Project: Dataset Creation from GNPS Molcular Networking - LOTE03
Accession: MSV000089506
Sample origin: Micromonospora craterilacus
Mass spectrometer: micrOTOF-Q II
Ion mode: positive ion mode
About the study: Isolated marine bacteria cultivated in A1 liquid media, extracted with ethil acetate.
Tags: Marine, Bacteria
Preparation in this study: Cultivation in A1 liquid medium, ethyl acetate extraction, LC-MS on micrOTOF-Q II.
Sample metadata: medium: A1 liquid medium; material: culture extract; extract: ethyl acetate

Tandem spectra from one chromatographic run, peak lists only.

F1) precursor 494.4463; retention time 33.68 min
95.0857(8), 111.1166(9), 131.1142(13), 271.3139(7), 283.1653(29), 284.1722(7), 285.2772(100), 288.8623(7), 320.1688(9), 343.3203(72), 344.3054(11), 361.3212(6), 362.3256(8), 401.4492(10), 402.3794(13), 421.3811(10), 475.3971(6), 476.3336(6), 477.4088(21), 478.4190(11), 479.3952(7), 492.4360(45)

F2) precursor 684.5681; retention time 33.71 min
93.0659(8), 101.0680(8), 271.2512(8), 287.2498(8), 299.0697(9), 301.2800(70), 302.2925(10), 302.8355(10), 319.2812(13), 329.3045(18), 346.2383(8), 359.3282(17), 360.2976(13), 371.2513(8), 377.3248(16), 417.3522(18), 418.2732(8), 503.2977(10), 667.5240(35), 668.5267(18), 682.5591(13), 684.5624(100)

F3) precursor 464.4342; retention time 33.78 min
95.0830(10), 109.0996(9), 121.1070(9), 252.1771(13), 287.2014(14), 300.2758(7), 325.1832(5), 329.2883(5), 340.1693(8), 352.1058(4), 359.4225(10), 361.3221(9), 361.9231(5), 362.3544(15), 421.2881(11), 431.3320(5), 431.7468(4), 441.3542(8), 450.3564(7), 461.8206(6), 462.4227(34), 464.4305(100)

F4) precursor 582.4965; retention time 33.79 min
301.2739(64), 302.2846(9), 319.2924(5), 359.3180(14), 371.2428(5), 377.3312(3), 582.5035(100)

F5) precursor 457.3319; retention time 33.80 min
311.1324(2), 385.2619(2), 455.3786(55), 457.3377(100)

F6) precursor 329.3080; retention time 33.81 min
283.1786(43), 283.3076(100), 299.8885(32), 327.2551(100), 327.7956(64)

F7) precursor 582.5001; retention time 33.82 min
301.2753(63), 302.2785(13), 319.2819(3), 359.3174(13), 360.3218(4), 417.3617(5), 582.5000(100)

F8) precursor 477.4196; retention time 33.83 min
107.0900(12), 270.2205(10), 280.2001(16), 285.3578(17), 301.1758(12), 311.2911(22), 315.2983(24), 329.3133(28), 341.3926(15), 390.3189(15), 404.3249(14), 412.3846(11), 423.2865(13), 433.4267(11), 434.3725(17), 449.3538(13), 454.1627(13), 461.4152(13), 467.0144(12), 474.4014(15), 475.4178(65), 477.4193(100)

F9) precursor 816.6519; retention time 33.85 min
117.0842(9), 153.0922(13), 299.2869(8), 300.2256(10), 311.3264(21), 314.2314(11), 369.3822(43), 373.8672(8), 388.3546(13), 389.2868(16), 415.3748(9), 427.4000(10), 433.3857(10), 457.3073(9), 496.3990(12), 500.3737(15), 508.4012(10), 617.5325(13), 652.4912(17), 686.5176(9), 736.4430(9), 816.6498(100)

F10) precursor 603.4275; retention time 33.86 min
107.0823(1), 304.3796(1), 308.2615(1), 311.2954(2), 325.3462(1), 395.2176(1), 401.2223(1), 415.2516(1), 416.2619(1), 447.2414(1), 452.3754(1), 460.4426(1), 465.2872(1), 477.3454(1), 543.3268(1), 569.4376(1), 572.4913(1), 599.9693(1), 600.5656(2), 600.8069(1), 601.4609(5), 603.4288(100)

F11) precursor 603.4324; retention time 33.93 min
114.0602(1), 269.2507(1), 281.2357(1), 303.3171(1), 304.2364(1), 334.1809(1), 336.1695(1), 420.5121(1), 439.2998(1), 463.3402(1), 487.3787(1), 505.3449(1), 509.4585(1), 517.7698(1), 551.3191(1), 565.4077(1), 567.4854(1), 573.5568(1), 600.2023(1), 600.5428(2), 601.4677(1), 603.4297(100)

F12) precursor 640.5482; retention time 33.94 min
117.0947(12), 241.2372(12), 257.2521(21), 283.2662(15), 285.2792(52), 288.2430(11), 301.3146(11), 304.2905(11), 315.2905(100), 316.2961(18), 329.3013(29), 330.3506(11), 365.2295(14), 373.3435(38), 431.3653(29), 450.3972(21), 489.4283(11), 523.3804(12), 623.5001(61), 624.5073(25), 638.5456(30), 640.5464(79)

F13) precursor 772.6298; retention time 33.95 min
101.0593(3), 110.0538(2), 117.1226(3), 177.1028(3), 283.1688(4), 301.2703(12), 317.2708(3), 329.2925(3), 343.3412(3), 345.3089(3), 355.2504(3), 451.3609(3), 452.3969(5), 491.4034(4), 501.3293(2), 511.4228(3), 513.5004(2), 524.9307(3), 622.5612(2), 706.4818(4), 755.6263(4), 772.6253(100)

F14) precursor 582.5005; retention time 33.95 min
301.2766(71), 302.2789(15), 359.3188(19), 360.3210(4), 417.3634(4), 582.5018(100)

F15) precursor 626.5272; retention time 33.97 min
117.0931(1), 285.2795(12), 286.2877(2), 301.2719(1), 323.2072(1), 329.3080(8), 330.3069(2), 373.3358(1), 461.3891(1), 479.4016(2), 480.3995(1), 519.4388(2), 520.4330(1), 609.4935(1), 610.5160(1), 626.5279(100)

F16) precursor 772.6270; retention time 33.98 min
131.1010(2), 257.2768(2), 269.2065(2), 299.7225(2), 300.7206(2), 301.2766(3), 346.3037(3), 356.2846(3), 356.7942(3), 359.0483(2), 373.2771(2), 410.4557(2), 411.3837(2), 449.3520(2), 469.8327(2), 492.4050(2), 509.4387(3), 648.3897(2), 695.9044(2), 739.6247(2), 756.6105(2), 772.6273(100)

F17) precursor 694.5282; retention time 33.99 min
115.0722(49), 117.0969(42), 270.7043(35), 282.1946(25), 291.2318(45), 301.2756(25), 311.3069(36), 313.2854(39), 317.7270(28), 329.2297(29), 342.3430(27), 350.2871(54), 369.3647(43), 407.3062(100), 465.3391(74), 508.4330(29), 540.4089(27), 559.5052(29), 642.4348(33), 656.4938(40), 691.5103(29), 692.4511(35)

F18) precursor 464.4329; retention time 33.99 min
81.0113(14), 103.0682(11), 109.1335(19), 143.0704(16), 252.1110(11), 268.2132(12), 270.1190(15), 271.3175(15), 278.2088(12), 279.2785(13), 324.2607(12), 387.2226(17), 393.3600(12), 418.3244(14), 419.3816(30), 421.3651(15), 424.3462(13), 429.3182(16), 446.3623(13), 451.3129(12), 462.4084(58), 464.4282(100)

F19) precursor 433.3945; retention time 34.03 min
103.0749(11), 111.1350(13), 113.1482(14), 125.1271(14), 133.1050(14), 161.1293(12), 254.1808(10), 271.2721(46), 280.0783(9), 287.2561(19), 289.2695(9), 292.2054(10), 295.2414(10), 308.0314(10), 329.3147(100), 355.3721(15), 372.2487(12), 373.2998(13), 390.3004(9), 393.3242(8), 414.3313(9), 431.4355(8)

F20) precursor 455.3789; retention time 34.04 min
95.0759(1), 97.1021(1), 131.0985(1), 298.2495(1), 301.9572(1), 312.3422(1), 323.2615(1), 324.2478(1), 343.0107(1), 351.2760(1), 356.3007(1), 394.0881(1), 401.1738(1), 437.3436(1), 438.3660(1), 439.2154(1), 440.2936(1), 447.9109(1), 453.0125(1), 453.1970(1), 453.3905(8), 455.3789(100)

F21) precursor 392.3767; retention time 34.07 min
59.0447(7), 103.0727(8), 107.0715(5), 117.0880(13), 125.1195(10), 129.0791(9), 130.0668(12), 147.0998(13), 177.1208(10), 285.2806(97), 286.2784(20), 294.2184(8), 333.2422(7), 343.1110(7), 343.3303(100), 344.3241(14), 344.7399(5), 347.1454(8), 375.3526(67), 376.3619(20), 378.3812(8), 390.3109(9)

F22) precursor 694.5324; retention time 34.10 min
115.0907(37), 117.0921(65), 233.1873(37), 291.2244(100), 309.2626(37), 311.3468(50), 341.3637(45), 349.2617(43), 360.2004(44), 371.2353(45), 389.2556(43), 407.3167(42), 408.2879(48), 425.3202(39), 439.2177(46), 465.3623(65), 540.4094(39), 545.3526(37), 609.3465(40), 656.5117(43), 673.5224(39), 691.4883(54)

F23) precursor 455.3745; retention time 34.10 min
226.1747(1), 279.2138(1), 381.2360(1), 382.3285(1), 383.2855(1), 394.3459(2), 396.3921(1), 406.1889(1), 427.3624(1), 436.3761(1), 444.9376(1), 450.0270(1), 452.4182(1), 452.7722(1), 453.3534(16), 453.4883(2), 455.3760(100)

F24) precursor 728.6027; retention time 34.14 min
101.0594(2), 292.7292(3), 299.3006(2), 301.2719(8), 309.7055(2), 311.3150(2), 342.3444(2), 343.3307(3), 369.3735(2), 447.3693(3), 519.3182(1), 685.4376(33), 686.4421(23), 687.4442(6), 711.5662(3), 726.4880(5), 728.5922(100)

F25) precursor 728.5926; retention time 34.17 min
293.2647(1), 299.3044(2), 301.2736(10), 302.2694(2), 311.3258(1), 343.3127(1), 369.4210(1), 389.3289(2), 405.3317(1), 407.3368(1), 447.3880(4), 465.3776(1), 540.4327(1), 560.3879(1), 685.4404(18), 685.7029(1), 686.4416(8), 687.4399(2), 711.5753(2), 725.3500(1), 726.4810(3), 728.5992(100)

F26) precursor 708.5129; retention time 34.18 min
327.0850(11), 383.1390(26), 384.1508(7), 439.2105(65), 440.2145(18), 495.2641(40), 496.2703(16), 551.3287(6), 607.3946(17), 608.3988(8), 663.4559(100), 664.4652(46), 665.4886(11), 708.5088(17)

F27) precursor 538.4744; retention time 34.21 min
315.2900(100), 316.2958(16), 373.3292(18), 538.4730(85)

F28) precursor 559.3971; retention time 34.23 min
107.0989(2), 119.0906(1), 120.0951(1), 309.2070(2), 371.2309(3), 372.2218(2), 383.3555(2), 427.2230(2), 463.3665(1), 499.3568(1), 527.1754(1), 556.3568(1), 556.5236(2), 556.6695(1), 556.8793(1), 557.2205(1), 557.4389(6), 559.4003(100)

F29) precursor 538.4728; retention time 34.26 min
131.1097(6), 257.2465(5), 315.2921(100), 316.2918(20), 373.3347(17), 521.4432(4), 538.4746(96)

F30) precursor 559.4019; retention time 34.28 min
321.2376(1), 333.2476(1), 371.2257(1), 372.2420(1), 373.2196(1), 388.2138(1), 411.3645(1), 419.4941(1), 436.3700(1), 470.3692(1), 540.4545(1), 542.2321(1), 545.3317(1), 556.3675(1), 556.5161(1), 556.9409(1), 557.0627(1), 557.4442(2), 557.8672(1), 559.4052(100)

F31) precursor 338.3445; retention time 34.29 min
91.0540(5), 97.0979(11), 100.1175(3), 107.0988(5), 111.1343(5), 114.0772(4), 266.2343(2), 268.2552(3), 282.2736(5), 296.2987(5), 297.2924(4), 303.3255(29), 304.3163(8), 320.1185(2), 321.3058(31), 322.3135(11), 338.3488(100)

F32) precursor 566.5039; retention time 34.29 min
97.1003(6), 99.0551(5), 132.0798(4), 297.1331(6), 300.1743(5), 315.2991(19), 317.2884(6), 327.3757(5), 329.2906(13), 343.3011(12), 347.3098(4), 374.3203(7), 382.3209(5), 401.3405(16), 403.3336(5), 437.3303(5), 460.3767(5), 523.4369(4), 553.4670(5), 564.2899(6), 564.6071(15), 566.5013(100)

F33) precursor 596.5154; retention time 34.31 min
103.0752(10), 111.1112(8), 256.1266(8), 271.2630(12), 275.2561(8), 283.1568(7), 285.2609(16), 316.2764(7), 329.3069(100), 330.3203(17), 331.3035(8), 338.1991(9), 348.3152(8), 387.3435(39), 424.3159(10), 461.3815(6), 506.5175(7), 523.2382(7), 579.4792(33), 593.5076(11), 594.6001(12), 596.5176(19)

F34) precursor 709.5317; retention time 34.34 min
327.0818(6), 383.1488(24), 384.1424(7), 439.2079(38), 440.2082(10), 495.2647(46), 496.2711(10), 497.2708(4), 551.3107(5), 607.3933(18), 608.4209(5), 663.4585(100), 663.6604(6), 664.4564(60), 664.6914(5), 665.4579(20), 665.7078(4), 707.5091(6)

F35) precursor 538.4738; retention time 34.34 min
257.2487(5), 285.2774(23), 286.2795(5), 315.2900(95), 316.2959(20), 329.3072(6), 373.3341(13), 431.3808(4), 538.4751(100)

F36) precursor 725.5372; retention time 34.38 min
133.0850(7), 297.3105(6), 301.2761(89), 302.2774(10), 341.3531(18), 346.7114(6), 385.3745(12), 389.3359(17), 407.3424(26), 439.2162(15), 447.3827(19), 481.3788(10), 495.2862(12), 496.2623(6), 663.4714(18), 664.4605(10), 685.4351(100), 686.4402(54), 687.4503(10), 705.4237(6), 706.4839(7), 723.4719(9)

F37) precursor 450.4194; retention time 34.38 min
97.0693(11), 99.1219(12), 110.0860(11), 111.1112(10), 117.0938(27), 121.0524(8), 127.1553(15), 299.3014(100), 300.2859(33), 305.3213(11), 348.2382(10), 357.3259(33), 395.1618(10), 399.3961(8), 407.3407(12), 412.1695(9), 417.3928(8), 431.3283(11), 433.3908(58), 434.3681(10), 447.3221(9), 448.3850(11)

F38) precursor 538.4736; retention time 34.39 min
131.1136(2), 257.2484(2), 285.2800(40), 286.2849(10), 315.2911(41), 316.3011(8), 329.3075(14), 330.3123(2), 373.3362(7), 391.3405(3), 431.3766(8), 521.4444(3), 538.4744(100)

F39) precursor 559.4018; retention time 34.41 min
371.2161(1), 556.4684(1), 557.4449(2), 559.4038(100)

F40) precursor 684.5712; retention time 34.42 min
257.2505(1), 292.7205(1), 299.2920(1), 301.2736(6), 302.2726(1), 345.3180(3), 346.3269(1), 363.3191(2), 384.1468(1), 403.3475(2), 404.3571(1), 421.3429(2), 440.2095(2), 479.3795(1), 495.2603(1), 552.3351(1), 608.4008(1), 609.4042(2), 664.4621(3), 665.4587(3), 667.5358(1), 684.5668(100)

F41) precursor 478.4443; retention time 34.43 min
122.1007(35), 129.0868(36), 131.0852(31), 151.1007(34), 283.1481(28), 284.2314(34), 299.2887(75), 324.2604(33), 350.2935(25), 359.2304(38), 364.1482(33), 376.2031(35), 377.3367(29), 394.2867(28), 405.3382(27), 406.3445(35), 433.4101(52), 435.3689(49), 440.3638(30), 459.3741(42), 463.4067(27), 476.4165(100)

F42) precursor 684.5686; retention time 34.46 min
131.1063(1), 257.2492(2), 299.3046(1), 301.2726(5), 302.2723(1), 327.0869(1), 329.0918(1), 345.3072(3), 346.3100(1), 361.3013(1), 363.3206(4), 383.1391(1), 403.3468(5), 404.3477(1), 421.3569(1), 440.2083(1), 461.3915(1), 664.4681(1), 665.4737(1), 667.5379(1), 668.5472(1), 684.5682(100)

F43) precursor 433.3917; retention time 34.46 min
139.9070(40), 157.1149(32), 232.7825(11), 276.1778(30), 291.2434(41), 292.1703(36), 295.2462(26), 299.3088(37), 300.7579(9), 301.7123(11), 311.2850(26), 339.1266(12), 350.1332(18), 352.3712(52), 372.2339(41), 386.0944(36), 392.2697(26), 397.3491(14), 403.3181(42), 430.7375(18), 431.3014(100), 431.7505(12)

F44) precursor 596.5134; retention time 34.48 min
127.1569(5), 271.2650(5), 285.2818(17), 299.2958(9), 329.3031(100), 330.3072(14), 347.3185(12), 387.3565(18), 405.3543(6), 415.2477(5), 445.4083(5), 521.4454(7), 579.4890(14), 580.4841(12), 581.5063(5)

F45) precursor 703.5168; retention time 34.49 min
111.0844(30), 117.0903(44), 125.0935(28), 281.1845(28), 309.1938(46), 311.3340(100), 341.3271(90), 349.2716(38), 369.3838(87), 385.3833(67), 421.2368(28), 439.1968(41), 483.3781(70), 484.3576(37), 495.2603(71), 495.5151(88), 551.3114(31), 557.3698(29), 663.4476(64), 683.5340(35), 701.4111(37), 701.5549(82)

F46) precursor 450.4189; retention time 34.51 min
99.1200(12), 103.0770(4), 105.0634(4), 113.1368(4), 117.0975(12), 118.0990(11), 127.1441(19), 141.1684(4), 262.2494(5), 281.1719(5), 292.1115(5), 299.2983(100), 300.2959(18), 306.2358(5), 325.1996(4), 357.3293(11), 413.2458(4), 433.3959(88), 434.4039(32), 448.3860(12), 450.4242(21)

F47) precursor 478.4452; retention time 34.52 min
95.0804(25), 117.0883(20), 146.1103(20), 270.2708(18), 283.1670(48), 299.3066(57), 300.3012(17), 304.1620(18), 308.1831(18), 311.2848(25), 313.2740(20), 325.3154(18), 336.7185(18), 357.3362(28), 361.3484(20), 366.3387(21), 433.4073(40), 434.2483(40), 434.4121(50), 437.4017(38), 475.3757(22), 476.4327(100)

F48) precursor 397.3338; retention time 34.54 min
107.0856(1), 230.2315(1), 299.1704(1), 311.3068(1), 312.2506(1), 325.1842(1), 337.2055(1), 354.2850(1), 358.1638(1), 394.3424(1), 395.3653(2), 397.3316(100)

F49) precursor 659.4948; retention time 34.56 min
265.1442(14), 292.2196(16), 295.7060(16), 309.1850(34), 332.1755(22), 333.7847(17), 341.3336(100), 353.2209(17), 355.2253(23), 385.3891(24), 399.2610(15), 399.3775(14), 415.2507(14), 459.2914(54), 513.4772(16), 607.3955(16), 623.4977(14), 641.5186(20), 642.4830(15), 643.4313(15), 656.5626(31), 657.6174(37)

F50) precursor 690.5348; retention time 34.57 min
115.0812(1), 177.1605(1), 262.1292(2), 273.1801(3), 295.1849(2), 299.7298(2), 321.7357(2), 324.2139(4), 341.3345(4), 347.2765(2), 349.2687(3), 355.2743(2), 369.3563(1), 390.2352(2), 397.2348(2), 415.2819(3), 465.3441(5), 489.3635(2), 614.4863(2), 687.6199(3), 688.5505(4), 690.5259(100)

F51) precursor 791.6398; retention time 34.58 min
115.0812(10), 130.1502(11), 281.1841(20), 283.2698(12), 309.2422(10), 311.3347(100), 312.3154(20), 328.7553(13), 341.3570(26), 347.2127(12), 354.3004(13), 368.3245(10), 369.3776(70), 370.3659(15), 382.1974(14), 388.3660(12), 399.3862(11), 427.4289(48), 428.4074(18), 484.3761(12), 561.5038(11), 664.4537(11)

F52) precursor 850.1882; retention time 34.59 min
117.0767(25), 283.3118(36), 303.1674(27), 311.3294(100), 312.2669(92), 312.7882(34), 331.2083(28), 341.3471(41), 368.3262(29), 369.3704(89), 369.7932(29), 370.3944(46), 371.2252(27), 372.0725(27), 389.2316(27), 427.4087(60), 428.4168(25), 558.4158(26), 572.8633(34), 623.5411(31), 699.5558(27), 738.4729(26)

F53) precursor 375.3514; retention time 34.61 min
110.0042(39), 110.0513(59), 111.0402(24), 121.0780(76), 282.2077(50), 291.8531(22), 297.2224(100), 300.8524(33), 317.0999(70), 330.1882(59), 331.7875(37), 358.3185(68), 359.2987(83), 371.1709(19), 373.2297(46)

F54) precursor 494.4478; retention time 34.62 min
97.0961(5), 285.2792(29), 329.3073(100), 330.3124(21), 387.3484(31), 388.3567(5), 492.4531(5), 494.4520(46)

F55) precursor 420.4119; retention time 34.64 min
137.0435(77), 232.8982(14), 277.2107(91), 279.9291(25), 280.7929(12), 285.2835(77), 295.1645(14), 327.7251(25), 375.3419(18), 375.4578(14), 376.1762(20), 388.3284(54), 402.2961(52), 407.0044(18), 417.9091(20), 418.3389(100)

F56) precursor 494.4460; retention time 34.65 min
111.1218(5), 285.2805(22), 286.2859(6), 329.3072(100), 330.3086(24), 347.3145(5), 387.3502(28), 388.3458(7), 477.4239(7), 494.4504(48)

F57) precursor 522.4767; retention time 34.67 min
103.0380(3), 264.2472(3), 281.1972(3), 285.3034(2), 286.2823(3), 301.2978(3), 311.2996(8), 327.2015(3), 329.3065(9), 330.3166(3), 387.3492(3), 409.3752(3), 414.2792(2), 419.3569(4), 431.2520(3), 445.7957(3), 460.4109(3), 507.4723(3), 508.5225(3), 520.4868(7), 520.6417(3), 522.4758(100)

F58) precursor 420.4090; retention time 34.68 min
117.1107(70), 295.2198(54), 296.2205(31), 306.2658(33), 336.2846(60), 373.3720(30), 374.2755(34), 377.2780(31), 384.2130(69), 387.2162(31), 404.3021(31), 405.2292(24), 405.3661(37), 406.3621(39), 418.3539(100)

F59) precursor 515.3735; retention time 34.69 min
109.1283(1), 328.2070(1), 344.7644(1), 428.8062(1), 436.1542(1), 469.4051(1), 495.3759(1), 512.4534(1), 512.6714(1), 513.4194(10), 515.3779(100)

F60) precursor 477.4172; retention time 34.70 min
101.0630(31), 121.1060(32), 135.0198(29), 264.1742(37), 266.1911(31), 291.1553(25), 299.3007(48), 306.2154(19), 328.2977(19), 341.3605(27), 364.3022(21), 375.3558(25), 376.1271(25), 376.2517(16), 376.7063(22), 377.3691(24), 404.2855(22), 427.4081(33), 434.2874(22), 443.3910(21), 445.3524(23), 475.4116(100)

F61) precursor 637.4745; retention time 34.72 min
133.0889(12), 261.1875(7), 287.2674(6), 299.3064(7), 301.2741(100), 302.2909(12), 309.1858(7), 314.3209(6), 318.2131(6), 319.2755(13), 341.3376(13), 343.3249(8), 356.7874(5), 357.3402(6), 359.3157(23), 369.3035(5), 377.3215(7), 385.3767(12), 417.3547(10), 623.5237(14), 634.6356(11), 635.4455(9)

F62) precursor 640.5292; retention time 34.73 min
175.0906(4), 299.0460(4), 301.2734(100), 302.2809(21), 303.2827(7), 317.2784(4), 319.2831(11), 354.2685(4), 359.3197(36), 360.3257(6), 417.3535(10), 418.3500(6), 459.3059(6), 623.5017(7), 638.5247(14)

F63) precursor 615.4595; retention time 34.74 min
133.0852(19), 186.2141(22), 285.2773(21), 288.1729(20), 309.1831(42), 310.1725(18), 315.3101(19), 329.1273(26), 329.3138(35), 341.3403(100), 345.2615(26), 385.3643(43), 402.3274(21), 415.2593(100), 416.2679(40), 420.2318(35), 438.3655(58), 444.8383(19), 557.4601(28), 597.4540(57), 612.5336(34), 613.5020(40)
